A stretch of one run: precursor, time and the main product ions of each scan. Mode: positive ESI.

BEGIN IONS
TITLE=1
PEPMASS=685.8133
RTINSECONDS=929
196.1549 92
429.2565 139
527.2853 79
613.3830 95
626.1803 119
640.2753 999
641.2657 553
667.3960 160
668.3587 490
669.3213 214
END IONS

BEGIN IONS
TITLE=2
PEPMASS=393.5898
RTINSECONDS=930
134.1005 273
267.1521 222
268.1422 999
269.1433 285
322.2538 101
323.2243 166
335.2018 181
336.1887 78
375.2590 110
376.2745 93
END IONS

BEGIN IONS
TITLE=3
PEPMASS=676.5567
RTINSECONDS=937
336.1301 594
337.1523 141
350.1799 355
351.1626 97
449.2101 163
463.2542 270
549.2687 470
550.2055 140
563.2838 999
564.2688 386
END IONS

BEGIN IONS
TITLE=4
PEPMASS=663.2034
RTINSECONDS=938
336.1230 630
337.1368 148
449.2138 230
450.2627 132
549.2407 999
550.2900 350
551.2902 457
552.2802 122
607.3204 467
608.2823 228
END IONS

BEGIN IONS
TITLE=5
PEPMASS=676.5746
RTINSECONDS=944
336.1469 651
337.1270 185
350.1647 294
449.2315 188
463.2379 208
549.2303 366
550.2239 181
563.2637 999
564.2843 435
565.2200 125
END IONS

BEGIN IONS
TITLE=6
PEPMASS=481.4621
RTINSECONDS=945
325.1956 163
326.1926 51
355.2015 999
356.1737 203
453.2448 42
END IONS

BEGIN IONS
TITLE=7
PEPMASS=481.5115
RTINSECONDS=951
226.2056 33
283.1541 94
325.0949 115
355.1793 999
356.1542 205
357.2749 37
453.3107 50
462.3415 123
463.2984 37
464.4886 46
END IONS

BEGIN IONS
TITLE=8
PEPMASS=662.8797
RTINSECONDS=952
336.1333 700
337.1555 193
354.1341 112
449.2030 264
549.2493 999
550.2600 466
551.2771 232
552.3136 128
607.3181 383
608.2999 141
END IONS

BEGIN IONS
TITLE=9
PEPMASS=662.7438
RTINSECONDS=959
218.0833 51
336.1651 552
337.1604 124
354.1709 78
449.2198 246
450.1704 53
549.2678 999
550.2784 396
551.2450 180
607.2869 107
END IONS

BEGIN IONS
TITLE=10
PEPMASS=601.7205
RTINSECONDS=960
349.1383 999
415.1452 788
416.1671 215
483.3783 294
513.3315 215
544.1193 293
557.3099 486
582.4992 314
583.3696 749
584.3685 430
END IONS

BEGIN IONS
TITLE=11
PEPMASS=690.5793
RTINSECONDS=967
232.0557 99
336.1373 226
350.1668 491
351.1758 192
463.2647 226
477.2354 131
563.2450 999
564.2386 270
577.2650 597
578.2915 177
END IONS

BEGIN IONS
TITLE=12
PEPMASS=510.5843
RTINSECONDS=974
283.1861 71
296.3274 216
297.3563 48
327.1727 53
364.3402 999
365.3413 301
443.3541 580
444.3463 203
493.3383 68
495.2258 47
END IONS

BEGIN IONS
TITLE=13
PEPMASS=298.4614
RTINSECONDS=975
133.1412 731
153.0843 633
167.1006 659
208.9910 418
213.1820 550
255.3028 509
256.9283 597
279.2297 843
280.2851 999
281.0736 641
END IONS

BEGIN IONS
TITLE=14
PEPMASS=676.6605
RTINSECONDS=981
336.1779 690
337.1321 171
350.1630 298
354.1432 133
449.2695 163
463.2072 249
549.2266 425
550.2675 140
563.2620 999
564.3010 413
END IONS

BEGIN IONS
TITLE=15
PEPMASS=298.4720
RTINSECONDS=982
117.1468 855
151.1003 499
158.1489 439
219.2407 377
239.0844 486
253.0491 999
254.9774 590
275.8655 761
279.2679 843
296.3345 547
END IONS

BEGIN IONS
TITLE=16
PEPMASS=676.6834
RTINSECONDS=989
336.1494 554
337.1220 141
350.1820 362
449.1891 126
463.2594 272
464.2036 120
549.2323 456
550.2615 167
563.2167 999
564.2291 340
END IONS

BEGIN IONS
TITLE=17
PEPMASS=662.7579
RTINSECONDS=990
218.1611 51
336.1353 598
337.1494 182
354.1314 58
449.2523 240
450.2100 48
549.2328 999
550.2485 344
551.2493 152
607.2646 97
END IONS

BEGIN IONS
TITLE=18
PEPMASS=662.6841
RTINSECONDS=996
218.0894 82
336.1443 655
337.1550 155
354.1368 70
449.2514 188
450.2401 88
549.2384 999
550.2637 353
551.2358 163
607.2986 129
END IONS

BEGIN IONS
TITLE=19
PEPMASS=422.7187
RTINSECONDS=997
134.1273 202
148.1398 120
296.1973 67
322.2703 80
336.2722 999
337.2453 380
338.2339 66
350.2445 98
351.2619 75
404.3253 53
END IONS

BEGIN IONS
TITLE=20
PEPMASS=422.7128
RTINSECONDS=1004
134.1499 78
148.1326 102
195.0226 42
322.2588 87
336.2714 999
337.2826 326
338.2706 44
350.2376 115
351.2295 94
364.2223 42
END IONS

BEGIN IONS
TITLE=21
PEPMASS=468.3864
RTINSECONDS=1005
296.2681 610
308.2713 627
324.3566 515
350.3107 690
352.3629 445
354.2985 999
380.3413 871
422.3545 797
438.3495 621
451.2990 667
END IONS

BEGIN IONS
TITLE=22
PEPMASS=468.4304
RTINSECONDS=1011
308.3732 349
354.3084 142
366.3431 250
368.4097 138
380.3476 999
381.3496 317
382.3617 166
410.3446 281
426.3314 207
438.3684 214
END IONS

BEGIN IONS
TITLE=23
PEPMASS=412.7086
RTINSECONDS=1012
126.1406 217
280.2233 348
296.2906 247
301.0802 225
306.3226 215
308.2870 999
354.2823 227
364.2938 354
366.3535 396
394.3840 394
END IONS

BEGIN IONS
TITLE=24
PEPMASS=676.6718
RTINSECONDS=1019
336.1682 556
337.1603 169
350.1708 259
449.2325 123
463.2569 212
549.2629 488
550.2743 119
563.2385 999
564.2421 314
565.2073 81
END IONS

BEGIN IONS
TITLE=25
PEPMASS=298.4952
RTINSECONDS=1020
139.0856 424
166.2142 499
179.9870 493
187.0846 944
192.2092 552
198.2093 431
198.9593 556
253.1164 586
254.2308 505
281.0844 999
END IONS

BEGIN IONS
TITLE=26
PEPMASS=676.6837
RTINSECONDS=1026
218.1299 89
336.1291 613
337.1382 139
350.1586 328
449.2172 114
463.2292 254
549.2413 488
550.2371 185
563.2629 999
564.2556 431
END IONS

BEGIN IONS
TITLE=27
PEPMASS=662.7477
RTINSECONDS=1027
218.0513 73
336.1457 649
337.1742 165
354.1098 63
449.2304 356
450.2836 95
549.2246 999
550.2327 311
551.2090 144
607.2847 121
END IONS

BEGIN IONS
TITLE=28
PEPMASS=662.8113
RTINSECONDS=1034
218.0621 84
336.1474 617
337.1871 147
354.1198 71
449.2286 249
549.2476 999
550.2461 370
551.2650 228
552.2939 76
607.2896 175
END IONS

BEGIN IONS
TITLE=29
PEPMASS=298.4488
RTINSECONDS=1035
186.1780 857
245.0847 477
252.8433 486
254.2719 457
254.9781 631
264.0537 604
268.2386 999
269.1199 918
280.1367 632
282.0844 750
END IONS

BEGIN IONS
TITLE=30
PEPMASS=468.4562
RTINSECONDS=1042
239.1332 226
283.1491 385
368.3362 237
380.3136 999
381.4372 331
421.2589 156
449.4745 218
450.3928 330
451.2089 736
452.2596 417
END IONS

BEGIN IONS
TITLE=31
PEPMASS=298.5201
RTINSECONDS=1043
160.1639 999
184.0920 564
187.0227 503
189.0219 544
237.9599 517
253.0423 554
256.9467 660
270.1444 940
279.3046 747
280.2576 535
END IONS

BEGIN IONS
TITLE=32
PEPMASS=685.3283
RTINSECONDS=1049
355.0112 215
429.0082 998
430.0086 373
431.0277 210
640.3098 723
641.2986 209
666.6230 999
667.6306 458
668.2927 246
683.4238 145
END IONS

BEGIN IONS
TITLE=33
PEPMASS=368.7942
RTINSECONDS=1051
191.1661 83
213.0799 79
296.1960 127
298.2322 72
324.3345 999
344.9812 142
345.6839 120
346.2339 83
356.0504 88
366.6663 87
END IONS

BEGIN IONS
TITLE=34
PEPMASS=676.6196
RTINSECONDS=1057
336.1598 538
337.1094 111
350.2002 303
449.2153 95
463.2427 272
549.2605 416
550.2097 102
563.2617 999
564.2169 256
565.2347 97
END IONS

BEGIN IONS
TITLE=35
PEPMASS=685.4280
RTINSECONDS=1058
355.0110 67
429.0447 453
430.0291 169
431.0405 110
640.3276 127
641.2970 58
648.5862 96
666.6288 999
667.6046 485
668.4038 116
END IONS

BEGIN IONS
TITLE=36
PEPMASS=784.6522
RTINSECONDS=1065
522.4174 948
722.5385 722
740.2483 888
760.7822 849
764.5353 954
776.1877 620
778.2217 999
778.6168 650
781.4664 779
782.5270 691
END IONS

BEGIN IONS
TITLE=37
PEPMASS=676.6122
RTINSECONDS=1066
336.1577 571
337.1531 182
350.1815 337
449.2726 102
463.2630 207
549.2650 452
550.2413 174
563.2713 999
564.2556 370
565.2555 115
END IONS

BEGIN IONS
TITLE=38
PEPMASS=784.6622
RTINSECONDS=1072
512.3112 198
522.4879 999
523.4897 277
599.3896 203
735.2931 199
765.4887 179
776.2720 199
778.4300 192
779.4285 266
781.4934 310
END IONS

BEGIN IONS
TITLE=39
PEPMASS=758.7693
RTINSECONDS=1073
478.3076 90
576.4335 194
628.4340 181
665.1780 90
737.4598 121
737.9615 84
738.5193 999
739.3073 171
739.5969 272
740.4870 123
END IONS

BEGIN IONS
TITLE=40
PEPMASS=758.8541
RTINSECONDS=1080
576.5301 189
664.2737 227
710.3282 108
734.4337 133
737.0732 135
737.7089 124
738.5013 999
739.4772 559
740.4866 106
757.3428 369
END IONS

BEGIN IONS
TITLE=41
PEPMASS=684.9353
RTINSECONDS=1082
282.3094 39
355.0154 23
429.0402 73
430.0859 38
640.3146 51
648.5468 70
649.6176 30
666.6348 999
667.5570 471
668.5488 102
END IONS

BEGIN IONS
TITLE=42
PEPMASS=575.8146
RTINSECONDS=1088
313.1407 539
319.2350 545
368.7093 513
455.2937 999
456.2377 602
495.1870 523
531.9124 485
544.6041 508
558.7066 622
559.2328 486
END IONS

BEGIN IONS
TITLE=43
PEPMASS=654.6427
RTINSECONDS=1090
196.1240 651
210.1047 566
214.1127 372
441.2438 255
541.1792 301
552.6970 278
553.7089 999
554.7809 220
594.6360 155
634.6485 198
END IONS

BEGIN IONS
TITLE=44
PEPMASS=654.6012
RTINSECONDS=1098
196.0929 366
210.1750 323
214.1240 190
228.1296 98
541.2904 122
552.6875 331
553.6888 999
554.7147 356
574.7560 100
639.3723 119
END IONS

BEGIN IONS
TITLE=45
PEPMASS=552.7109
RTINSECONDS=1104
359.8917 99
361.8837 999
362.8939 162
471.7057 108
491.3309 125
492.0996 114
493.0702 131
523.0704 101
523.5299 113
552.7083 240
END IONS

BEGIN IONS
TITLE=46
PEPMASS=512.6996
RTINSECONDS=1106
471.6724 999
484.7658 648
485.1495 466
486.7071 481
490.5785 472
491.0108 484
491.6578 702
495.0042 541
505.4419 615
506.3668 489
END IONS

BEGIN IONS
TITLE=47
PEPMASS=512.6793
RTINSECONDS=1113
471.6861 999
485.8427 824
488.7208 798
489.5647 714
491.5238 643
492.1194 674
492.5046 732
493.4426 689
494.8869 775
504.8573 657
END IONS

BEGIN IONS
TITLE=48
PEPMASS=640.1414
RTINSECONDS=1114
196.1186 999
214.1245 353
399.1981 65
427.2679 389
428.2970 74
527.2505 355
611.7207 89
612.1736 84
613.2621 62
615.4524 97
END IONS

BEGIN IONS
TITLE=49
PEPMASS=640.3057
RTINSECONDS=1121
196.1232 999
214.1058 398
215.1466 112
427.1810 254
527.2242 269
542.7078 75
579.5732 75
612.2381 161
622.3023 131
629.9135 85
END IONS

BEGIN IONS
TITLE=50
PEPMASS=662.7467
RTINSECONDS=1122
336.1116 356
449.2984 146
495.2948 91
549.2230 588
550.1941 187
551.2443 638
552.2338 154
607.2899 999
608.2635 194
647.3284 160
END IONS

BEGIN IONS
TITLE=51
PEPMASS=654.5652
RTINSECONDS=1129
196.1415 597
197.1428 199
210.1593 902
228.1305 222
441.2694 220
541.2265 219
552.7179 282
553.7277 999
554.7081 330
626.3476 267
END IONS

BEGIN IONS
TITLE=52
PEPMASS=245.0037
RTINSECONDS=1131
120.0845 159
172.0972 52
172.9691 999
173.9530 123
184.0274 57
215.0365 134
217.1349 168
218.0981 60
221.9329 108
237.9298 74
END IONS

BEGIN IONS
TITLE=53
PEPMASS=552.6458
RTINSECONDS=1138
361.8882 999
362.8580 169
473.0742 115
490.7999 130
491.2169 160
491.8301 202
492.3080 186
492.7693 200
493.4289 167
523.9889 129
END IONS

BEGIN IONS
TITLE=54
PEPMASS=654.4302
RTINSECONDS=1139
196.1646 717
210.1248 709
214.1632 664
441.2148 322
527.2711 310
541.2242 464
552.6389 240
553.7068 999
554.7096 297
626.4235 438
END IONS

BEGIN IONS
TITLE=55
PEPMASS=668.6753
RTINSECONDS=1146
196.0559 169
210.1299 999
211.1873 69
214.2726 78
228.0696 357
394.8195 80
441.2660 179
541.2195 184
555.3108 132
640.1991 100
END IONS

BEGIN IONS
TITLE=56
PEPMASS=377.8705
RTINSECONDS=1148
157.0358 679
159.1179 941
163.0674 476
197.1509 774
225.1403 378
251.2265 289
281.1658 537
295.2094 923
309.2208 999
321.1468 408
END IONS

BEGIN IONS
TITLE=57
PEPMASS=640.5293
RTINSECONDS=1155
186.1599 160
196.1395 999
197.2037 106
214.0992 285
314.2827 79
427.2844 277
428.2452 74
527.2708 312
528.2686 106
612.1824 95
END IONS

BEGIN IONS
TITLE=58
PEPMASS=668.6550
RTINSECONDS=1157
196.1124 176
210.0954 999
211.1536 193
214.2340 399
228.1741 307
441.2167 290
541.2402 141
622.3762 166
640.1146 256
655.2266 134
END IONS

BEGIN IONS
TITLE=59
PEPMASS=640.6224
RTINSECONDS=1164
196.1254 999
197.1203 97
214.0869 185
314.1024 133
416.9914 75
427.2018 362
444.9935 59
527.2488 392
528.2780 86
612.2955 164
END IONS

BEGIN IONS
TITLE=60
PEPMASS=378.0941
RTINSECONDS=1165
157.1390 952
159.1474 735
161.0809 979
171.0690 798
201.1435 793
213.1635 691
253.1400 999
281.1463 694
295.2340 843
309.1647 850
END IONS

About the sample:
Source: Fungi
Acquired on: amaZon X
Preparation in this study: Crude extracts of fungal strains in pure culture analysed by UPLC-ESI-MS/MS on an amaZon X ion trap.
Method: UPLC-ESI-MS/MS, amaZon X
Material: crude extract of pure fungal culture
Setting: root endosphere isolate
Study: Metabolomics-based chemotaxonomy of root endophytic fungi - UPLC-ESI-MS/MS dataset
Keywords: Endophytes, Fungi
Accession: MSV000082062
